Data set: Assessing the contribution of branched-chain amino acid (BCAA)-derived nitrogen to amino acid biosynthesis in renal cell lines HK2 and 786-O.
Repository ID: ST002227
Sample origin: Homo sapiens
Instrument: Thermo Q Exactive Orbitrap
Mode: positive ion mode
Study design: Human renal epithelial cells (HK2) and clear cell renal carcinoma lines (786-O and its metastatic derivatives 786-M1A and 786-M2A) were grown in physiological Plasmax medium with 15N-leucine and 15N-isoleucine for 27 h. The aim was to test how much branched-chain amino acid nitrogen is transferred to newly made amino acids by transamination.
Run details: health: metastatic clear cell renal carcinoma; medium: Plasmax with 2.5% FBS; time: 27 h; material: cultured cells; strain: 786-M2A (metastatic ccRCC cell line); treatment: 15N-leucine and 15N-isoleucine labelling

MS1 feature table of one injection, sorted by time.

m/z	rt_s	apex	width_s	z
370.232	274	2.3e5	16	-
556.440	274	1.8e5	13	-
216.058	274	1.7e5	16	-
177.062	274	1.6e5	12	-
133.116	274	1.2e5	10	-
133.140	274	9.9e4	7	-
139.050	275	3.9e5	12	-
137.045	275	1.8e5	14	-
143.081	275	1.4e5	7	-
214.120	275	1.2e5	7	-
123.040	275	9.6e4	23	-
118.050	276	2.9e5	12	-
371.229	276	2.6e5	13	1
133.093	276	2.0e5	12	-
132.107	276	1.6e5	5	-
220.177	278	9.1e4	71	-
98.984	279	5.9e5	19	-
283.164	279	1.2e5	84	-
164.066	279	1.1e5	90	-
123.055	280	1.1e6	55	-
242.157	280	1.9e5	84	-
235.153	280	1.1e5	90	-
155.117	280	1.1e5	16	-
406.221	280	9.3e4	26	-
157.060	282	1.9e5	31	-
175.071	282	1.4e5	12	-
164.091	282	1.4e5	23	-
142.116	282	1.1e5	28	-
176.065	282	1.0e5	21	-
115.075	283	1.1e5	88	-
462.145	283	8.9e4	27	-
151.057	284	1.1e5	9	-
168.122	284	9.3e4	33	-
156.174	285	7.4e5	21	1
234.014	285	1.3e5	13	-
274.909	285	9.3e4	24	-
400.886	285	9.3e4	32	-
104.053	287	5.5e5	21	-
139.050	287	5.5e5	20	-
102.055	287	1.6e5	19	-
194.022	287	1.0e5	14	-
88.075	288	6.6e5	35	-
413.265	288	1.2e5	31	-
350.986	288	1.2e5	19	-
129.127	288	1.0e5	64	-
235.168	288	9.2e4	18	-
139.086	288	9.2e4	79	-
275.257	289	1.3e5	78	-
173.080	289	1.0e5	77	-
136.105	289	9.5e4	32	-
124.058	289	8.7e4	31	-
150.052	289	8.3e4	9	-
141.113	291	1.1e6	19	-
151.057	291	8.8e4	12	-
155.053	292	2.6e5	15	-
194.048	294	1.2e5	32	-
222.096	297	1.4e5	25	-
98.984	298	6.0e5	8	-
205.086	298	2.3e5	8	-
138.055	300	4.5e5	22	-
244.078	301	8.8e5	63	1
204.086	301	3.5e5	37	-
186.076	301	1.3e5	23	-
216.066	302	5.5e5	110	-
145.985	302	4.1e5	92	-
235.080	302	3.4e5	34	-
445.163	302	2.7e5	20	-
246.094	302	2.4e5	18	-
315.157	302	2.3e5	28	-
275.103	302	1.7e5	38	-
143.072	302	1.2e5	20	-
189.067	302	1.1e5	19	-
160.075	302	9.0e4	14	-
249.060	303	8.2e5	22	1
86.060	303	4.4e5	116	-
206.094	303	2.8e5	19	-
246.123	303	2.4e5	18	-
188.061	303	2.0e5	10	-
443.227	303	1.2e5	14	-
322.153	303	9.7e4	62	-
261.089	303	8.7e4	38	-
132.080	305	4.9e5	22	-
205.105	305	2.0e5	19	-
205.068	305	1.3e5	10	-
188.077	305	1.3e5	16	-
612.180	305	9.3e4	28	-
188.045	305	8.9e4	14	-
188.097	305	8.7e4	18	-
227.078	306	1.1e6	22	1
416.184	306	3.6e5	14	1
355.024	306	1.9e5	29	-
409.186	306	1.8e5	13	-
460.147	306	1.2e5	15	-
224.112	306	1.2e5	20	-
191.081	306	8.4e4	22	-
146.060	307	1.0e6	19	1
118.065	307	4.9e5	23	1
144.080	307	4.9e5	19	1
130.065	307	3.4e5	28	-
243.052	307	2.8e5	19	-
